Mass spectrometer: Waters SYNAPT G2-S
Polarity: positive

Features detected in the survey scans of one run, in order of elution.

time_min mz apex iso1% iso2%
6.08 797.365 1.2e4 - -
6.08 715.358 5.5e3 - -
6.08 215.139 3.1e3 - -
6.08 806.383 2.6e3 - -
6.08 610.333 2.4e3 - -
6.08 682.349 2.3e3 - -
6.08 832.532 2.2e3 - -
6.08 680.371 2.1e3 - -
6.08 831.423 2.1e3 - -
6.08 777.374 1.9e3 - -
6.08 477.357 1.9e3 - -
6.08 782.383 1.8e3 - -
6.08 789.389 1.7e3 - -
6.08 654.357 1.7e3 - -
6.08 818.368 1.6e3 - -
6.17 771.370 4.8e3 - -
6.17 229.155 4.6e3 - -
6.17 478.261 3.7e3 - -
6.17 367.209 3.5e3 - -
6.17 820.398 3.3e3 - -
6.17 774.411 2.9e3 - -
6.17 848.422 2.8e3 - -
6.17 805.400 2.6e3 41 -
6.17 514.282 2.4e3 - -
6.17 468.306 2.4e3 - -
6.17 762.418 2.3e3 - -
6.17 725.353 2.3e3 - -
6.17 834.397 2.2e3 - -
6.17 785.383 2.1e3 78 -
6.17 748.402 2.1e3 - -
6.17 709.356 2.1e3 - -
6.17 792.363 1.8e3 - -
6.17 734.387 1.8e3 - -
6.17 791.394 1.7e3 - -
6.17 824.415 1.7e3 - -
6.17 830.413 1.7e3 - -
6.17 733.355 1.6e3 - -
6.17 810.417 1.6e3 - -
6.17 755.374 1.6e3 - -
6.17 824.363 1.6e3 - -
